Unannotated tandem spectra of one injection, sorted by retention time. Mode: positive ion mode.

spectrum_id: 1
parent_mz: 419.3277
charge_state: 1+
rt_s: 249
peak_mz: [56.0626, 57.0717, 71.0875, 85.1036, 127.1520, 144.9982, 149.0276, 197.0150, 213.8680, 214.2341, 232.2159, 275.7397, 326.2664]
h: [4, 40, 100, 52, 7, 5, 90, 8, 7, 6, 6, 6, 6]

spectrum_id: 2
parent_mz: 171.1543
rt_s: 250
peak_mz: [55.0561, 69.0718, 72.0465, 83.0878, 89.0735, 89.9425, 93.0725, 107.0887, 107.9534, 111.0835, 125.1000, 130.9702, 148.9812, 171.1540]
h: [28, 11, 100, 37, 82, 25, 14, 14, 12, 40, 24, 16, 33, 98]

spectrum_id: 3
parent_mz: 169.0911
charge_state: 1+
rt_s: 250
peak_mz: [69.0354, 79.0564, 81.0721, 95.0881, 99.0835, 109.0679, 111.0472, 123.0839, 127.0789, 141.1426, 151.0796, 169.0913]
h: [6, 11, 51, 5, 3, 100, 30, 40, 13, 4, 5, 14]

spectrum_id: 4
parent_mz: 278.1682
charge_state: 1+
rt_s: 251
peak_mz: [55.0561, 57.0354, 69.0717, 79.0565, 97.0676, 101.0626, 109.0681, 115.0786, 123.0840, 125.0632, 143.0742, 165.0955, 169.0909, 243.1295]
h: [11, 15, 17, 8, 100, 16, 9, 100, 8, 25, 10, 8, 8, 8]

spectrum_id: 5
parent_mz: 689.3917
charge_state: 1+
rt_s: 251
peak_mz: [72.0828, 84.0468, 86.0988, 102.0578, 129.0695, 132.1056, 197.1339, 201.1292, 215.1451, 219.1407, 229.1246, 243.1409, 324.2008, 471.2577]
h: [100, 21, 73, 27, 14, 16, 13, 11, 66, 12, 24, 24, 10, 11]

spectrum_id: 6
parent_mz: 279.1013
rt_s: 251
peak_mz: [57.0717, 86.0988, 97.0674, 98.0709, 115.0783, 116.0819, 120.0841, 124.0904, 149.0276, 173.0568, 201.0523, 204.0496, 219.0631, 279.1010]
h: [4, 7, 8, 4, 8, 4, 4, 4, 64, 8, 25, 4, 36, 100]

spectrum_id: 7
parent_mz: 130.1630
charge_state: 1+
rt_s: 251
peak_mz: [57.0717, 71.9314, 74.0258, 74.0985, 78.0010, 84.0467, 84.0832, 85.0671, 87.0066, 88.1146, 89.9425, 107.9539, 113.9669, 130.1628]
h: [10, 3, 12, 10, 3, 3, 4, 3, 9, 51, 4, 2, 3, 100]

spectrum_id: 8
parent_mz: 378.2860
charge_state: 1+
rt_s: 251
peak_mz: [72.0828, 100.0783, 107.0522, 112.1155, 121.0678, 149.0639, 156.1427, 181.8521, 206.1234, 378.2854]
h: [6, 7, 76, 4, 3, 9, 9, 3, 100, 96]

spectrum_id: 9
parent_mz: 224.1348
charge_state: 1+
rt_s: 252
peak_mz: [53.0402, 58.0670, 60.0827, 79.0565, 91.0568, 93.0725, 95.0517, 103.0573, 113.9670, 119.0525, 121.0684, 159.9734, 165.0594, 224.1344]
h: [3, 15, 7, 20, 18, 60, 5, 3, 5, 8, 23, 3, 35, 100]

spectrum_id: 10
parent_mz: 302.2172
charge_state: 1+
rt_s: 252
peak_mz: [86.0989, 132.1056, 143.1220, 171.1176]
h: [100, 12, 70, 22]

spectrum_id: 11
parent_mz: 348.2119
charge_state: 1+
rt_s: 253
peak_mz: [81.0720, 88.0784, 101.0625, 109.0679, 111.0471, 121.1047, 123.0841, 127.0787, 139.1154, 166.0773, 169.0909, 242.1318, 293.8275, 313.1724]
h: [21, 10, 17, 72, 18, 7, 17, 8, 7, 22, 100, 21, 6, 11]

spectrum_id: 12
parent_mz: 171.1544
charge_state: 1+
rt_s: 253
peak_mz: [55.0561, 69.0720, 72.0464, 83.0878, 89.0734, 89.9423, 93.0725, 107.0885, 111.0836, 125.0997, 130.9704, 148.9813, 153.0955, 171.1540]
h: [38, 16, 90, 42, 87, 13, 20, 16, 63, 33, 14, 31, 9, 100]

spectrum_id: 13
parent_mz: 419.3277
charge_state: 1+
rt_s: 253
peak_mz: [57.0718, 71.0876, 85.1035, 98.8680, 107.0518, 121.0320, 127.1520, 149.0276, 179.0025, 197.0130, 309.3024]
h: [50, 100, 48, 5, 6, 6, 8, 84, 7, 12, 6]

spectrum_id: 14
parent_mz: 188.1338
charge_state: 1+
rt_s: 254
peak_mz: [55.0560, 69.0718, 81.0720, 83.0875, 93.0726, 107.0887, 111.0836, 118.9500, 125.0998, 153.0954, 171.1063]
h: [13, 20, 5, 26, 23, 10, 100, 6, 69, 38, 17]

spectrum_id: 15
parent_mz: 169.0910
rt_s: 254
peak_mz: [69.0356, 75.9121, 79.0564, 81.0722, 85.0673, 99.0831, 107.0892, 109.0679, 109.1040, 111.0471, 123.0839, 127.0790, 151.0794, 169.0909]
h: [9, 3, 11, 47, 4, 6, 5, 100, 4, 42, 57, 15, 8, 13]

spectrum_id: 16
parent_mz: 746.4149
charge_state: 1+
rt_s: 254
peak_mz: [69.0719, 72.0828, 84.0467, 86.0988, 102.0579, 132.1057, 141.0702, 159.0809, 187.0765, 201.1292, 229.1238, 300.1636, 399.2339, 528.2803]
h: [7, 26, 7, 100, 16, 4, 10, 11, 21, 4, 4, 13, 6, 5]

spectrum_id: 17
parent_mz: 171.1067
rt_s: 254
peak_mz: [55.0560, 69.0718, 72.0464, 79.0565, 83.0878, 89.0734, 93.0725, 107.0887, 107.9536, 111.0466, 111.0836, 125.0996, 148.9813, 153.0955]
h: [36, 12, 100, 5, 46, 87, 22, 16, 7, 5, 53, 38, 11, 8]

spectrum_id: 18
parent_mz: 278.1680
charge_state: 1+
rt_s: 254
peak_mz: [55.0560, 57.0353, 69.0719, 79.0565, 81.0721, 97.0676, 101.0625, 109.0678, 115.0786, 123.0839, 125.0633, 143.0746, 165.0959, 243.1293]
h: [12, 11, 21, 9, 8, 97, 15, 9, 100, 14, 30, 11, 7, 10]

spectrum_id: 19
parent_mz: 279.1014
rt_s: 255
peak_mz: [57.0717, 81.0721, 97.0675, 98.0708, 115.0787, 116.0818, 123.1205, 125.0630, 149.0276, 173.0563, 201.0520, 206.1231, 219.0630, 279.1010]
h: [4, 3, 17, 3, 14, 4, 4, 5, 72, 5, 22, 5, 37, 100]

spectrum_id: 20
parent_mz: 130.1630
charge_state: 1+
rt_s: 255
peak_mz: [57.0716, 71.9313, 74.0257, 74.0985, 78.0010, 84.0469, 84.0830, 87.0066, 88.1145, 89.9425, 96.0118, 107.9534, 125.9648, 130.1627]
h: [5, 5, 10, 10, 3, 3, 5, 14, 48, 4, 2, 4, 3, 100]

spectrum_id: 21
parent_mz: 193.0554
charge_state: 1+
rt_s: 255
peak_mz: [51.9515, 105.0368, 105.0726, 109.0680, 122.0396, 133.0322, 137.0637, 149.0643, 150.0353, 165.0590, 178.0311, 193.0550]
h: [1, 1, 1, 1, 3, 35, 11, 2, 3, 4, 20, 100]

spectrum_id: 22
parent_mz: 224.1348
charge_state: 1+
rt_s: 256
peak_mz: [58.0669, 60.0826, 79.0564, 91.0567, 93.0725, 95.0519, 103.0571, 113.9671, 119.0527, 121.0683, 155.9789, 165.0592, 200.9787, 224.1343]
h: [16, 8, 20, 19, 65, 5, 3, 4, 8, 23, 4, 36, 3, 100]

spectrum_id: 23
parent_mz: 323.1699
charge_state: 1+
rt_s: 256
peak_mz: [124.0790, 136.0797, 136.8462, 162.9783, 164.0752, 182.0862, 308.9819]
h: [33, 49, 4, 6, 100, 83, 5]

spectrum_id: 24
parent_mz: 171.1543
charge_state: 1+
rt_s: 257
peak_mz: [55.0560, 69.0719, 72.0464, 83.0878, 89.0734, 89.9426, 93.0726, 107.0884, 111.0836, 125.0998, 130.9699, 148.9813, 153.0951, 171.1539]
h: [34, 16, 99, 39, 86, 18, 19, 15, 48, 38, 18, 33, 11, 100]

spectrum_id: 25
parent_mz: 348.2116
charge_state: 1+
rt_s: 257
peak_mz: [73.9889, 81.0720, 88.0780, 99.0469, 101.0626, 109.0679, 111.0470, 115.0788, 121.1045, 123.0837, 136.0653, 153.0110, 169.0909, 258.1261]
h: [6, 23, 13, 7, 10, 61, 10, 9, 7, 15, 10, 8, 100, 8]

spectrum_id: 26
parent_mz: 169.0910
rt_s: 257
peak_mz: [69.0355, 79.0563, 81.0722, 109.0680, 109.1041, 111.0473, 123.0840, 127.0788, 141.1428, 151.0786, 169.0908]
h: [3, 13, 55, 100, 4, 23, 38, 10, 5, 5, 10]

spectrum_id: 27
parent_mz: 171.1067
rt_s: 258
peak_mz: [55.0560, 69.0718, 72.0464, 79.0565, 83.0878, 89.0734, 89.9423, 93.0725, 107.0888, 111.0835, 125.0997, 130.9702, 148.9812, 153.0956]
h: [33, 15, 100, 6, 43, 85, 5, 18, 17, 56, 42, 5, 13, 11]

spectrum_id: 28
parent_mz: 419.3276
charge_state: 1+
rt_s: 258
peak_mz: [57.0718, 70.0755, 71.0876, 85.1037, 127.1516, 139.8630, 149.0276, 181.8235]
h: [36, 6, 87, 49, 7, 5, 100, 6]

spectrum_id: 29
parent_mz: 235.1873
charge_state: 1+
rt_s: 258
peak_mz: [58.0669, 86.0988, 118.0683, 145.0798, 147.0958, 161.1120, 173.0758, 189.1076, 191.0869, 217.1032, 235.1872]
h: [5, 100, 4, 5, 16, 5, 8, 7, 34, 31, 21]

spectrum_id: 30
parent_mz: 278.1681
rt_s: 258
peak_mz: [55.0560, 57.0353, 69.0719, 79.0565, 81.0719, 97.0675, 101.0625, 115.0786, 121.1048, 123.0843, 125.0633, 143.0739, 169.0903, 189.1178]
h: [14, 10, 15, 8, 9, 100, 18, 64, 8, 8, 27, 15, 6, 9]

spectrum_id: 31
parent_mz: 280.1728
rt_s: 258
peak_mz: [147.0957, 149.0273, 150.0305, 173.0753, 189.1071, 191.0867, 202.0555, 217.1034, 220.0652, 235.1142]
h: [10, 9, 6, 5, 7, 32, 5, 31, 6, 100]

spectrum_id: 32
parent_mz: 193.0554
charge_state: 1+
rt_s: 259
peak_mz: [122.0396, 133.0322, 137.0636, 149.0639, 150.0356, 165.0592, 178.0310, 193.0550]
h: [2, 31, 7, 2, 2, 3, 17, 100]

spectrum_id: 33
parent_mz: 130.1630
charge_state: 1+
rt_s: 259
peak_mz: [53.0038, 57.0717, 71.9315, 74.0257, 74.0985, 84.0468, 84.0830, 85.0673, 87.0065, 88.1145, 89.9426, 113.9671, 130.1628]
h: [2, 8, 2, 12, 11, 2, 5, 3, 7, 46, 3, 3, 100]

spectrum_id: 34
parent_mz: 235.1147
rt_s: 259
peak_mz: [58.0670, 86.0988, 118.0684, 145.0801, 147.0958, 161.1118, 173.0759, 189.1073, 191.0868, 217.1031, 235.1141]
h: [3, 67, 7, 9, 28, 12, 14, 13, 59, 54, 100]

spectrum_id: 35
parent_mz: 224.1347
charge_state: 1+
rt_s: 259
peak_mz: [58.0670, 60.0826, 79.0564, 91.0567, 93.0725, 95.0516, 105.0478, 113.9671, 119.0523, 121.0682, 155.9788, 159.9734, 165.0593, 224.1342]
h: [14, 8, 22, 19, 69, 5, 3, 3, 8, 23, 3, 3, 41, 100]

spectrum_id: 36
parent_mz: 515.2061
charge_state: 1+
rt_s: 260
peak_mz: [70.0672, 121.0682, 123.0475, 129.0738, 139.0422, 141.0742, 149.0641, 157.0694, 159.0851, 161.0644, 175.0799, 187.0809, 205.0914, 280.1712]
h: [10, 43, 100, 10, 7, 7, 51, 20, 7, 6, 18, 8, 65, 6]

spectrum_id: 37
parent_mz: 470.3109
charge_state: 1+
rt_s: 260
peak_mz: [70.0671, 86.0989, 97.8977, 141.1065, 143.1224, 171.1179, 184.8115, 188.1770, 229.1609, 300.1992, 365.7610, 421.6947, 453.3539, 460.7927]
h: [99, 19, 5, 5, 27, 10, 4, 5, 100, 6, 5, 4, 6, 5]

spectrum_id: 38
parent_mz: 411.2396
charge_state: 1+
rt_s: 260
peak_mz: [107.0521, 108.0838, 120.0841, 138.0952, 162.0957, 168.1066, 180.1069, 214.1285, 274.1511, 305.1942, 411.2389]
h: [32, 14, 5, 57, 4, 17, 100, 3, 46, 7, 6]

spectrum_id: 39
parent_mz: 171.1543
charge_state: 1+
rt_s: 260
peak_mz: [55.0561, 69.0719, 72.0464, 83.0878, 89.0734, 89.9424, 93.0725, 107.0885, 111.0835, 125.0996, 130.9702, 148.9812, 153.0955, 171.1539]
h: [39, 15, 100, 56, 94, 15, 20, 14, 64, 40, 18, 30, 12, 80]

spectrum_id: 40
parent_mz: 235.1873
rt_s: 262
peak_mz: [58.0670, 86.0988, 147.0956, 191.0869, 217.1033, 235.1873]
h: [4, 100, 8, 13, 11, 22]

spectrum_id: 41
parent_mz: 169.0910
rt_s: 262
peak_mz: [69.0355, 79.0565, 81.0722, 95.0883, 109.0680, 111.0471, 123.0840, 127.0791, 169.0906]
h: [4, 12, 50, 3, 100, 17, 34, 7, 4]

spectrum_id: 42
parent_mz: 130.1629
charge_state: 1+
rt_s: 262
peak_mz: [57.0718, 71.9313, 72.9389, 74.0256, 74.0984, 78.0010, 84.0464, 84.0832, 87.0065, 88.1145, 89.9425, 97.0101, 107.9537, 130.1628]
h: [9, 2, 2, 12, 9, 3, 3, 4, 13, 51, 2, 3, 2, 100]

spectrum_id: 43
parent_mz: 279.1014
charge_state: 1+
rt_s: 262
peak_mz: [57.0717, 97.0673, 104.9170, 115.0785, 120.0840, 149.0275, 173.0562, 201.0522, 205.0924, 219.0629, 279.1008]
h: [5, 5, 2, 3, 4, 68, 5, 31, 2, 40, 100]

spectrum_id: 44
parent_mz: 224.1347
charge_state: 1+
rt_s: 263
peak_mz: [58.0670, 60.0827, 79.0564, 91.0567, 93.0725, 105.0477, 113.9671, 119.0527, 121.0682, 126.0255, 155.9790, 165.0593, 200.9774, 224.1343]
h: [12, 8, 19, 17, 62, 5, 6, 7, 23, 6, 4, 35, 4, 100]

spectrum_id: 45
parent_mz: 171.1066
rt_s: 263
peak_mz: [55.0560, 69.0718, 72.0464, 79.0565, 81.0721, 83.0879, 89.0734, 93.0726, 107.0884, 111.0836, 125.0996, 130.9698, 148.9812, 153.0952]
h: [46, 21, 100, 5, 3, 50, 79, 24, 18, 86, 47, 5, 12, 7]

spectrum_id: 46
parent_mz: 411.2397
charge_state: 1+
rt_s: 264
peak_mz: [107.0522, 108.0839, 120.0843, 138.0953, 168.1067, 180.1070, 274.1513, 305.1945, 411.2390]
h: [15, 5, 4, 26, 6, 100, 16, 9, 6]

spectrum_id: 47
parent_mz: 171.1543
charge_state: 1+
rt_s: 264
peak_mz: [55.0561, 69.0720, 72.0465, 83.0878, 89.0734, 89.9424, 93.0726, 107.0885, 111.0837, 125.0997, 130.9700, 148.9812, 153.0953, 171.1539]
h: [40, 21, 100, 57, 93, 20, 31, 21, 83, 58, 19, 32, 14, 97]

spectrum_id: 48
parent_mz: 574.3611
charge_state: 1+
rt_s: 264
peak_mz: [70.0673, 72.0828, 84.0468, 86.0988, 102.0580, 146.1217, 185.1705, 213.1661, 233.1562, 342.2103, 344.1914, 362.2011, 429.2451, 429.9799]
h: [7, 31, 5, 100, 7, 30, 25, 23, 8, 8, 7, 9, 5, 5]

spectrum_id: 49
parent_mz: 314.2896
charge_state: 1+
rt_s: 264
peak_mz: [56.0140, 57.0718, 62.0632, 71.0867, 85.0673, 114.0947, 133.0684, 142.1268, 156.1426, 297.1417, 314.2889]
h: [3, 6, 4, 3, 12, 9, 8, 100, 11, 6, 85]

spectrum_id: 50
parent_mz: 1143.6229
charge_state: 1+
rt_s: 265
peak_mz: [70.0671, 72.0829, 84.0469, 86.0988, 102.0579, 127.0903, 141.1062, 155.0858, 185.1699, 186.1290, 256.1359, 284.1322, 369.2221, 397.2200]
h: [100, 25, 7, 27, 12, 23, 6, 65, 4, 10, 9, 45, 7, 5]

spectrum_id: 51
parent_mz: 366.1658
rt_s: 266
peak_mz: [55.0196, 93.0724, 121.0683, 123.0476, 149.0640, 165.0591, 167.0753]
h: [4, 3, 37, 100, 62, 4, 12]

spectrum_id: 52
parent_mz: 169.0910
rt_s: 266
peak_mz: [67.0563, 69.0355, 79.0566, 81.0722, 83.0877, 95.0514, 95.0881, 99.0826, 109.0679, 109.1043, 111.0472, 123.0840, 127.0792, 169.0913]
h: [5, 4, 12, 60, 4, 3, 3, 3, 100, 4, 25, 41, 7, 6]

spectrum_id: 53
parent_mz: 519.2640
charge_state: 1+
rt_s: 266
peak_mz: [107.0520, 123.0476, 136.0793, 138.0953, 154.0910, 200.1128, 212.1126, 254.1246, 257.1107, 260.1355, 272.1357, 288.1325, 382.1751, 519.2610]
h: [20, 25, 6, 41, 15, 5, 6, 10, 5, 7, 100, 5, 38, 13]

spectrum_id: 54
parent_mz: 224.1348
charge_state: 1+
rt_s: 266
peak_mz: [58.0670, 60.0827, 79.0565, 91.0568, 93.0725, 95.0517, 113.9670, 119.0524, 121.0682, 141.9621, 155.9787, 159.9737, 165.0593, 224.1344]
h: [13, 9, 23, 19, 62, 6, 5, 9, 22, 3, 3, 4, 38, 100]

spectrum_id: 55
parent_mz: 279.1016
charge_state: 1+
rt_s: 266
peak_mz: [57.0717, 116.0822, 149.0275, 173.0561, 201.0523, 205.0912, 215.1340, 216.1362, 219.0631, 279.1011]
h: [6, 2, 75, 4, 28, 3, 4, 4, 39, 100]

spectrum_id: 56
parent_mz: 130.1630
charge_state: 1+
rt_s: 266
peak_mz: [57.0718, 67.0563, 71.9314, 74.0257, 74.0985, 78.0008, 84.0469, 84.0830, 87.0066, 88.1145, 89.9424, 113.9668, 125.9644, 130.1628]
h: [10, 2, 3, 12, 10, 4, 2, 4, 15, 51, 4, 2, 2, 100]

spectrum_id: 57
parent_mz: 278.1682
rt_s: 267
peak_mz: [55.0561, 71.0148, 81.0722, 97.0676, 97.1038, 115.0786, 125.0996, 127.1154, 133.1049, 153.0956, 197.1230, 215.1342, 225.1183, 243.1302]
h: [16, 26, 12, 50, 18, 36, 19, 12, 12, 16, 81, 100, 25, 13]

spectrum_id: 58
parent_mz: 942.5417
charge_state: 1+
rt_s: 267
peak_mz: [70.0672, 72.0829, 73.0868, 84.0467, 86.0987, 102.0578, 127.0903, 155.0860, 284.1316, 299.8508, 383.2035, 397.2192, 724.4089, 942.5374]
h: [100, 23, 6, 7, 19, 12, 21, 58, 36, 5, 9, 10, 10, 15]

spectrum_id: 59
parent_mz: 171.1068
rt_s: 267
peak_mz: [55.0561, 69.0719, 72.0465, 83.0878, 89.0735, 89.9426, 93.0726, 107.0886, 111.0836, 125.0996, 130.9701, 148.9812, 153.0953, 171.1049]
h: [38, 18, 100, 51, 96, 4, 17, 18, 55, 39, 6, 11, 11, 4]

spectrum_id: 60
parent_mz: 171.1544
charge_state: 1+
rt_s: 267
peak_mz: [55.0560, 69.0720, 72.0464, 83.0878, 89.0735, 89.9423, 93.0727, 107.0887, 111.0836, 125.0997, 130.9704, 148.9812, 153.0956, 171.1540]
h: [37, 18, 100, 51, 82, 18, 18, 16, 67, 41, 16, 31, 10, 93]

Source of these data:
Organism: Mus musculus
Acquired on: Q Exactive
Study: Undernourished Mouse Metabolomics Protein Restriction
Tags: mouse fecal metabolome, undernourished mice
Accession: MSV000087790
